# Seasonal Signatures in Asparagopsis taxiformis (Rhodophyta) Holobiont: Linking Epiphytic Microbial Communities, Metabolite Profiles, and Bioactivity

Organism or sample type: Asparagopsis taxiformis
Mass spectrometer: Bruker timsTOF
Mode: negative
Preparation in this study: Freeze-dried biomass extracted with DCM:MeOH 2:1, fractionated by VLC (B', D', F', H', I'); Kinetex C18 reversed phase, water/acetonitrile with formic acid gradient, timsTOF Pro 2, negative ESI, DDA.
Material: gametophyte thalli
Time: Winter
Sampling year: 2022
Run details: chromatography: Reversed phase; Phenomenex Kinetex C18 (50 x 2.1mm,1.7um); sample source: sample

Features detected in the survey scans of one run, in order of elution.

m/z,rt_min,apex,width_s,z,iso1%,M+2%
591.4633,9.70,4.9e3,30,1,44,-
483.3487,9.70,1.5e3,28,-,-,-
648.3110,9.70,1.4e3,8,-,-,-
460.6711,9.73,1.7e3,12,-,-,-
411.2575,9.73,1.4e3,17,-,-,-
724.4563,9.73,1.4e3,12,-,-,-
791.5443,9.76,3.2e3,39,-,-,-
465.3363,9.76,1.7e3,11,-,-,-
755.5665,9.79,1.4e3,23,-,-,-
260.8418,9.82,7.1e3,9,-,-,-
256.8457,9.82,6.4e3,11,-,-,-
509.2614,9.82,5.0e3,117,-,-,-
436.3021,9.82,4.5e3,11,-,-,-
478.3537,9.82,4.3e3,9,-,-,-
369.3008,9.82,3.7e3,9,-,-,-
792.5478,9.85,1.7e3,28,1,74,-
435.2971,9.85,1.5e3,60,-,-,-
473.2824,9.88,7.0e3,6,-,-,-
634.2847,9.88,2.0e3,32,-,-,-
162.8409,9.88,1.7e3,16,-,-,-
488.2576,9.91,6.2e3,9,-,-,-
612.2724,9.91,5.6e3,11,-,-,-
536.2949,9.91,5.0e3,15,1,30,-
468.2512,9.91,2.6e3,9,-,-,-
448.2447,9.91,2.3e3,9,-,-,-
511.2607,9.91,1.4e3,35,-,-,-
580.2841,9.91,1.3e3,7,-,-,-
332.2972,9.94,8.5e3,15,-,-,-
405.0368,9.94,8.4e3,15,-,-,-
351.2522,9.94,7.2e3,7,-,-,-
297.2802,9.94,6.5e3,7,-,-,-
305.0037,9.94,4.8e3,16,-,-,-
345.0161,9.94,4.5e3,13,-,-,-
560.2784,9.94,2.7e3,18,-,-,-
703.2990,9.94,2.5e3,16,-,-,-
456.2696,9.94,2.4e3,13,-,-,-
523.3483,9.94,2.2e3,7,-,-,-
722.2287,9.94,1.8e3,7,-,-,-
620.2969,9.94,1.8e3,9,-,-,-
540.2721,9.94,1.6e3,9,-,-,-
365.2653,9.97,3.8e3,49,-,-,-
720.2283,9.97,2.3e3,9,-,-,-
656.2975,9.97,2.0e3,7,-,-,-
632.2907,9.97,1.3e3,22,-,-,-
421.2808,9.97,1.2e3,13,-,-,-
136.8917,10.00,1.9e3,103,-,-,-
476.3389,10.03,6.0e3,7,-,-,-
441.2629,10.03,3.8e3,62,-,-,-
516.3702,10.03,2.7e3,9,-,-,-
465.3077,10.03,2.5e3,67,-,-,-
477.3583,10.03,2.4e3,14,-,-,-
556.2682,10.06,1.5e3,40,-,-,-
134.8947,10.09,4.7e3,100,-,-,-
612.5573,10.09,2.1e3,36,-,-,-
127.0013,10.09,1.4e3,14,-,-,-
239.0599,10.12,6.4e3,9,-,-,-
732.5913,10.12,4.6e3,41,1,51,40
626.2709,10.12,4.3e3,12,-,-,-
481.3025,10.12,2.2e3,111,-,-,-
177.0927,10.12,1.5e3,7,-,-,-
313.0788,10.15,4.2e3,7,-,-,-
165.0410,10.15,3.3e3,7,-,-,-
442.2648,10.15,1.4e3,32,-,-,-
696.6145,10.18,7.6e3,70,1,52,-
729.3940,10.18,2.0e3,12,-,-,-
767.3699,10.18,1.9e3,14,-,-,-
221.1547,10.18,1.6e3,124,-,-,-
765.3703,10.18,1.5e3,7,-,-,-
326.2705,10.21,2.3e3,9,-,-,-
742.6196,10.21,2.1e3,70,-,-,-
626.5713,10.21,1.3e3,22,-,-,-
554.3127,10.21,1.1e3,9,-,-,-
405.2863,10.24,6.3e3,67,1,29,-
456.2743,10.24,4.3e3,5,-,-,-
600.1545,10.24,3.6e3,13,-,-,-
731.3926,10.24,2.2e3,11,-,-,-
328.2860,10.27,5.9e3,11,-,-,-
734.3096,10.27,3.6e3,11,-,-,-
809.5277,10.27,1.8e3,13,-,-,-
377.2950,10.29,5.5e3,68,-,-,-
452.2945,10.29,3.0e3,110,-,-,-
140.9378,10.29,1.6e3,27,-,-,-
138.9395,10.29,1.2e3,14,-,-,-
917.6191,10.33,3.1e3,18,1,62,-
953.5962,10.36,4.9e3,16,1,50,49
699.4095,10.36,2.6e3,53,-,-,-
683.3367,10.36,1.9e3,8,-,-,-
526.3121,10.36,1.3e3,22,-,-,-
465.3369,10.39,4.4e3,9,-,-,-
226.8350,10.39,2.9e3,155,-,-,-
365.3424,10.42,5.8e3,18,1,32,-
478.3525,10.42,2.4e3,8,-,-,-
332.2961,10.45,4.8e3,17,-,-,-
405.0367,10.45,3.6e3,15,-,-,-
737.4016,10.45,2.8e3,7,-,-,-
294.1797,10.45,1.2e3,22,-,-,-
172.8830,10.45,1.1e3,9,-,-,-
681.4119,10.48,7.3e3,7,1,44,-
391.0206,10.48,6.3e3,15,-,-,-
172.9105,10.48,5.7e3,16,-,-,-
496.2818,10.48,4.6e3,15,1,37,-
476.2755,10.48,4.2e3,17,1,35,-
619.3759,10.48,2.2e3,7,-,-,-
641.3047,10.48,1.9e3,13,-,-,-
536.2950,10.48,1.5e3,7,-,-,-
343.2671,10.48,1.3e3,11,-,-,-
393.3737,10.51,7.7e3,15,1,34,-
351.2030,10.51,3.5e3,123,-,-,-
625.3894,10.51,1.7e3,9,-,-,-
703.2993,10.51,1.1e3,7,-,-,-
363.1848,10.54,1.7e3,93,-,-,-
427.3244,10.54,1.7e3,7,-,-,-
720.3170,10.54,1.5e3,9,-,-,-
757.6543,10.54,1.3e3,24,-,-,-
555.2671,10.57,2.8e3,120,1,53,-
479.3740,10.60,4.5e3,13,-,-,-
465.3585,10.60,3.5e3,13,-,-,-
750.3043,10.60,2.6e3,15,-,-,-
662.3277,10.60,2.6e3,11,-,-,-
392.3123,10.60,1.9e3,56,-,-,-
817.5605,10.60,1.8e3,32,-,-,-
743.4097,10.60,1.7e3,15,-,-,-
745.4076,10.60,1.5e3,11,-,-,-
352.2055,10.60,1.1e3,18,-,-,-
417.3403,10.63,6.6e3,52,1,26,-
228.8330,10.63,5.6e3,122,-,-,-
669.4104,10.63,4.0e3,9,-,-,-
827.5878,10.63,3.4e3,49,1,60,-
679.3970,10.63,3.3e3,13,-,-,-
171.1026,10.63,1.8e3,46,-,-,-
830.4976,10.63,1.6e3,9,-,-,-
511.2604,10.63,1.3e3,20,-,-,-
813.5276,10.66,5.9e3,21,1,51,44
328.2854,10.66,5.3e3,13,-,-,-
818.3083,10.66,4.9e3,32,1,41,-
841.6038,10.66,3.7e3,26,1,49,-
691.5801,10.66,3.1e3,78,-,-,-
118.9181,10.66,2.8e3,107,-,-,-
777.5512,10.66,2.2e3,30,-,-,-
832.3232,10.69,5.6e3,30,1,40,-
734.3089,10.69,4.8e3,11,1,41,-
423.4207,10.69,3.5e3,39,-,-,-
282.2802,10.73,7.8e3,13,-,-,-
663.4875,10.73,7.0e3,86,1,51,30
344.2807,10.73,6.9e3,17,1,36,-
409.3110,10.73,5.0e3,6,-,-,-
747.5282,10.73,4.7e3,15,1,52,-
761.5434,10.73,4.2e3,11,-,-,-
548.4242,10.73,3.0e3,76,-,-,-
729.4334,10.73,2.9e3,8,-,-,-
461.3636,10.73,2.6e3,8,-,-,-
615.3621,10.73,1.8e3,52,-,-,-
1003.6570,10.73,1.6e3,9,-,-,-
198.8398,10.73,1.5e3,11,-,-,-
166.9172,10.73,1.4e3,24,-,-,-
731.6261,10.73,1.3e3,17,-,-,-
530.1416,10.76,6.7e3,8,-,-,-
732.2943,10.76,5.5e3,8,-,-,-
395.3893,10.76,4.2e3,24,-,-,-
525.3105,10.76,3.9e3,74,1,40,-
403.3247,10.76,3.8e3,73,-,-,-
726.2597,10.76,3.6e3,11,-,-,-
138.9399,10.76,2.9e3,30,-,-,-
140.9377,10.76,2.8e3,13,-,-,-
117.9286,10.76,2.7e3,62,-,-,-
680.5962,10.76,2.7e3,28,1,53,-
130.9442,10.76,1.7e3,56,-,-,-
634.2883,10.76,1.7e3,48,-,-,-
164.9194,10.76,1.6e3,47,-,-,-
712.4257,10.76,1.4e3,15,-,-,-
694.6094,10.76,1.4e3,15,-,-,-
480.3070,10.76,1.2e3,13,-,-,-
534.3033,10.79,7.0e3,8,-,-,-
182.9887,10.79,4.1e3,184,-,-,-
656.3093,10.79,3.4e3,17,-,-,-
707.4903,10.79,2.0e3,21,-,-,-
260.8415,10.79,1.7e3,26,-,-,-
114.9347,10.79,1.4e3,52,-,-,-
547.4218,10.82,6.7e3,87,-,-,-
549.3830,10.82,4.2e3,95,1,56,-
788.6721,10.82,3.3e3,63,-,-,-
365.2186,10.82,1.6e3,40,-,-,-
236.1059,10.82,1.4e3,24,-,-,-
833.6767,10.85,3.2e3,76,1,36,-
737.5249,10.85,1.4e3,21,-,-,-
963.6257,10.88,6.9e3,17,1,59,-
172.9579,10.88,5.7e3,34,-,-,-
232.9252,10.88,5.4e3,9,-,-,-
725.4036,10.88,3.5e3,9,-,-,-
717.4361,10.88,3.2e3,11,-,-,-
735.5266,10.88,2.4e3,70,-,-,-
917.6198,10.88,2.4e3,9,-,-,-
670.5694,10.88,2.2e3,43,-,-,-
860.4590,10.88,2.2e3,33,-,-,-
599.3691,10.88,1.9e3,33,-,-,-
870.4873,10.88,1.8e3,39,-,-,-
821.5409,10.91,5.5e3,36,-,-,-
359.0143,10.91,3.9e3,13,-,-,-
978.6443,10.91,3.9e3,15,-,-,-
669.4110,10.91,3.8e3,11,-,-,-
759.6168,10.91,3.6e3,59,-,-,-
727.4159,10.91,2.8e3,11,-,-,-
695.3933,10.91,2.3e3,15,-,-,-
199.1704,10.91,1.9e3,61,-,-,-
681.6213,10.91,1.7e3,24,-,-,-
673.2960,10.91,1.7e3,19,-,-,-
645.5135,10.91,1.6e3,46,-,-,-
779.5170,10.91,1.5e3,23,-,-,-
425.1847,10.91,1.4e3,27,-,-,-
237.0985,10.91,1.4e3,35,-,-,-
725.4394,10.95,7.5e3,9,1,42,-
320.9984,10.95,6.1e3,11,-,-,-
307.1955,10.95,4.0e3,76,-,-,-
501.4141,10.95,4.0e3,61,1,48,-
357.3194,10.95,3.4e3,45,-,-,-
121.0296,10.95,2.9e3,24,-,-,-
731.4399,10.95,2.9e3,40,1,58,-
100.9336,10.95,2.6e3,118,-,-,-
683.5830,10.95,2.5e3,48,1,57,-
311.1174,10.95,2.2e3,71,-,-,-
669.6047,10.95,2.0e3,35,-,-,-
302.9876,10.95,2.0e3,8,-,-,-
773.6324,10.95,2.0e3,39,-,-,-
797.5552,10.95,1.7e3,21,-,-,-
705.2038,10.95,1.7e3,13,-,-,-
719.4478,10.95,1.6e3,15,-,-,-
719.1722,10.95,1.6e3,8,-,-,-
591.4306,10.95,1.5e3,29,-,-,-
578.2689,10.98,7.2e3,15,1,37,-
761.5780,10.98,6.5e3,59,1,62,-
701.5416,10.98,5.6e3,42,1,54,26
638.2879,10.98,5.3e3,17,1,35,-
738.2191,10.98,3.8e3,13,-,-,-
537.3930,10.98,3.5e3,37,1,42,54
835.5571,10.98,3.3e3,33,1,57,-
479.3048,10.98,3.2e3,49,-,-,-
539.3264,10.98,3.2e3,53,-,-,-
230.8310,10.98,3.2e3,109,-,-,-
738.5079,10.98,3.0e3,31,1,52,-
647.3062,10.98,3.0e3,29,-,-,-
718.6000,10.98,2.9e3,17,1,67,-
332.7280,10.98,2.8e3,44,-,-,-
174.0772,10.98,2.6e3,30,-,-,-
334.7260,10.98,2.6e3,44,-,-,-
561.4374,10.98,2.5e3,56,-,-,-
455.2712,10.98,2.3e3,70,-,-,-
383.1745,10.98,2.3e3,71,-,-,-
713.4273,10.98,2.1e3,16,-,-,-
717.5732,10.98,2.1e3,39,-,-,-
705.1836,10.98,2.0e3,8,2,85,-
601.3549,10.98,1.6e3,28,-,-,-
705.1252,10.98,1.5e3,11,-,-,-
705.7757,10.98,1.4e3,8,-,-,-
569.2828,10.98,1.4e3,21,-,-,-
704.8021,10.98,1.4e3,9,-,-,-
764.5781,10.98,1.4e3,29,-,-,-
787.6716,11.01,8.2e3,61,-,-,-
815.5882,11.01,8.2e3,37,1,51,22
705.5804,11.01,7.8e3,23,1,43,31
597.3680,11.01,6.7e3,45,1,43,-
569.3286,11.01,6.6e3,20,1,42,57
723.4971,11.01,6.5e3,35,1,44,30
293.1762,11.01,6.0e3,169,-,-,-
681.4936,11.01,5.8e3,9,-,-,-
721.4993,11.01,5.6e3,37,1,58,-
866.5364,11.01,5.4e3,32,1,57,24
553.3117,11.01,5.4e3,50,1,37,99
723.4542,11.01,5.1e3,77,1,58,-
729.6253,11.01,5.0e3,46,1,71,-
710.2648,11.01,4.3e3,17,-,-,-
760.6175,11.01,4.2e3,36,1,51,-
288.7786,11.01,4.0e3,38,-,-,-
856.5078,11.01,3.9e3,31,1,69,49
515.2815,11.01,3.8e3,44,-,-,-
719.5508,11.01,3.5e3,23,1,59,-
635.4888,11.01,3.5e3,8,-,-,-
103.0038,11.01,3.3e3,21,-,-,-
740.2177,11.01,3.2e3,13,-,-,-
680.6187,11.01,3.2e3,34,-,-,-
669.5674,11.01,3.2e3,46,-,-,-
737.4697,11.01,3.1e3,39,1,69,-
755.5267,11.01,3.0e3,28,1,62,60
849.5720,11.01,3.0e3,11,-,-,-
141.0169,11.01,2.9e3,48,-,-,-
845.6369,11.01,2.9e3,28,1,57,-
705.4766,11.01,2.9e3,16,-,-,-
820.5326,11.01,2.9e3,29,-,-,-
611.3832,11.01,2.9e3,61,1,43,-
765.5552,11.01,2.6e3,35,1,71,-
614.3579,11.01,2.5e3,88,-,-,-
510.2627,11.01,2.5e3,124,-,-,-
446.2417,11.01,2.2e3,23,-,-,-
726.6249,11.01,2.2e3,43,-,-,-
585.3596,11.01,2.1e3,60,-,-,-
863.5882,11.01,2.1e3,11,-,-,-
807.4614,11.01,2.0e3,8,-,-,-
129.0555,11.01,1.9e3,65,-,-,-
715.4202,11.01,1.9e3,9,-,-,-
719.2025,11.01,1.7e3,11,2,106,-
793.4017,11.01,1.7e3,15,-,-,-
839.5441,11.01,1.6e3,17,-,-,-
659.5393,11.01,1.6e3,20,-,-,-
704.7421,11.01,1.6e3,8,-,-,-
757.4254,11.01,1.6e3,10,-,-,-
874.5155,11.01,1.5e3,13,-,-,-
718.9637,11.01,1.5e3,9,-,-,-
673.4761,11.01,1.5e3,15,-,-,-
779.5721,11.01,1.5e3,32,-,-,-
625.3989,11.01,1.5e3,30,-,-,-
719.9407,11.01,1.4e3,9,-,-,-
715.6090,11.04,8.1e3,71,1,61,32
682.3337,11.04,6.2e3,10,1,33,-
452.0179,11.04,5.1e3,8,-,-,-
723.4241,11.04,4.6e3,11,-,-,-
466.0334,11.04,3.8e3,8,-,-,-
127.0014,11.04,3.8e3,52,-,-,-
299.0445,11.04,3.3e3,61,-,-,-
631.2887,11.04,3.2e3,23,1,44,110
485.2709,11.04,3.1e3,60,-,-,-
822.5453,11.04,2.7e3,47,-,-,-
443.1416,11.04,2.6e3,67,-,-,-
697.4079,11.04,2.3e3,26,-,-,-
705.5015,11.04,2.3e3,17,-,-,-
732.3298,11.04,2.1e3,24,-,-,-
746.3465,11.04,2.0e3,21,-,-,-
719.4908,11.04,2.0e3,21,-,-,-
809.4596,11.04,1.9e3,9,-,-,-
536.3827,11.04,1.9e3,41,-,-,-
755.4255,11.04,1.8e3,32,-,-,-
733.4354,11.04,1.8e3,25,-,-,-
884.5462,11.04,1.8e3,18,-,-,-
343.2672,11.04,1.5e3,26,-,-,-
722.3000,11.04,1.3e3,9,-,-,-
419.1512,11.07,3.8e3,67,-,-,-
880.5514,11.07,3.0e3,32,1,58,-
657.3345,11.07,2.9e3,43,1,59,-
580.3043,11.07,2.1e3,10,-,-,-
736.5283,11.07,1.8e3,41,-,-,-
709.4065,11.10,7.1e3,8,1,44,-
944.5139,11.10,7.0e3,8,1,51,-
921.4732,11.10,6.8e3,8,-,-,-
922.4682,11.10,6.4e3,8,-,-,-
221.0672,11.10,3.3e3,66,-,-,-
932.5019,11.10,2.4e3,13,-,-,-
144.9648,11.10,1.9e3,291,-,-,-
487.2684,11.10,1.6e3,44,-,-,-
755.5651,11.10,1.5e3,34,-,-,-
161.1004,11.13,5.6e3,51,-,-,-
791.5439,11.13,3.8e3,35,-,-,-
692.2642,11.13,3.3e3,7,-,-,-
260.8410,11.13,1.7e3,12,-,-,-
171.1025,11.13,1.6e3,13,-,-,-
242.7900,11.15,3.4e3,6,-,-,-
421.1486,11.15,1.8e3,70,-,-,-
164.9194,11.15,1.2e3,9,-,-,-
564.3439,11.17,6.5e3,5,-,-,-
240.7922,11.17,2.3e3,5,-,-,-
796.5897,11.17,2.0e3,15,-,-,-
171.1390,11.17,1.4e3,13,-,-,-
591.4635,11.17,1.3e3,12,-,-,-
787.3359,11.19,4.7e3,6,1,36,-
785.3377,11.19,3.8e3,7,-,-,-
139.0213,11.19,2.2e3,5,-,-,-
792.5473,11.19,2.1e3,31,1,79,-
130.9440,11.19,1.4e3,32,-,-,-
644.5473,11.19,1.3e3,7,-,-,-
420.1529,11.19,1.3e3,12,-,-,-
343.0199,11.21,4.3e3,7,-,-,-
569.2220,11.21,3.0e3,14,-,-,-
567.2240,11.21,2.4e3,13,-,-,-
598.5407,11.21,2.0e3,12,-,-,-
305.1798,11.23,7.0e3,6,-,-,-
302.9876,11.23,4.0e3,10,-,-,-
693.4107,11.23,2.3e3,5,-,-,-
320.9983,11.25,5.9e3,13,-,-,-
931.5018,11.25,5.8e3,7,-,-,-
923.4708,11.25,2.5e3,18,-,-,-
411.1695,11.25,1.9e3,118,-,-,-
254.9864,11.27,2.6e3,11,-,-,-
483.3249,11.29,7.7e3,7,-,-,-
173.0068,11.29,3.4e3,5,-,-,-
473.2944,11.29,3.4e3,5,-,-,-
485.3217,11.29,2.7e3,5,-,-,-
551.3112,11.29,2.0e3,5,-,-,-
497.3400,11.29,1.7e3,5,-,-,-
799.5562,11.31,1.9e3,32,-,-,-
553.4835,11.31,1.4e3,7,-,-,-
353.3425,11.36,8.1e3,12,1,33,-
326.2704,11.36,3.5e3,12,-,-,-
529.4622,11.36,1.7e3,42,-,-,-
298.2388,11.38,2.1e3,5,-,-,-
708.2530,11.38,1.7e3,5,-,-,-
536.2942,11.38,1.3e3,8,-,-,-
640.3006,11.41,6.1e3,13,1,35,-
476.2757,11.41,5.1e3,13,1,29,-
496.2821,11.41,4.1e3,13,-,-,-
391.0212,11.41,2.9e3,12,-,-,-
379.3584,11.41,2.5e3,12,-,-,-
405.0366,11.41,2.4e3,10,-,-,-
556.3022,11.41,2.3e3,12,-,-,-
